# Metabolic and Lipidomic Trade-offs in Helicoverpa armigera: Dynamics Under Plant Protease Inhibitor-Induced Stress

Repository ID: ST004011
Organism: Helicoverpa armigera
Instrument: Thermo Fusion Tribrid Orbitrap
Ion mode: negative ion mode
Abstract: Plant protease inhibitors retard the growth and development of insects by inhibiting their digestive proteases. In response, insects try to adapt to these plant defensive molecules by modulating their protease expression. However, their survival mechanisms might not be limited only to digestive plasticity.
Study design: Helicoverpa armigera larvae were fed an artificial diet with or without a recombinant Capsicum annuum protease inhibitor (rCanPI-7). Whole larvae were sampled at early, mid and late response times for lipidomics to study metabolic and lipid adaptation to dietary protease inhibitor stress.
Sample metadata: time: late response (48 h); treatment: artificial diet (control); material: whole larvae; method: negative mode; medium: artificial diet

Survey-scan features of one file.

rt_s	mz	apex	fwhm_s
773	714.6266	3.6e4	14
773	708.5769	1.8e4	14
773	624.5931	1.6e4	11
773	706.5996	1.3e4	27
773	883.6169	1.1e4	20
773	786.6026	9.7e3	14
774	660.5710	5.6e4	16
774	884.6394	5.4e4	16
774	793.6006	4.4e4	18
774	694.5999	4.4e4	13
774	743.6049	3.3e4	16
774	770.6078	2.7e4	13
774	1106.5633	1.6e4	54
774	952.5872	1.5e4	30
774	680.6192	1.1e4	13
776	672.5711	7.4e4	16
776	716.5972	3.0e4	14
776	636.5934	2.6e4	11
776	959.5599	2.3e4	38
778	641.5368	4.2e4	13
778	1007.5910	4.1e4	27
778	1028.5407	3.2e4	34
778	861.5877	2.9e4	22
778	995.6020	2.7e4	25
778	848.5955	1.8e4	23
778	985.5742	1.2e4	42
778	1065.5501	9.8e3	22
778	817.5764	9.6e3	13
778	905.7089	9.4e3	13
780	931.7249	4.8e4	14
780	903.6421	3.3e4	20
780	631.5080	1.9e4	11
780	929.5754	1.4e4	27
780	1143.5658	1.3e4	33
782	1062.5857	3.0e4	27
782	957.7402	2.8e4	14
782	918.5822	2.3e4	16
782	724.6107	2.0e4	23
783	850.5944	5.2e4	14
783	994.5982	4.5e4	27
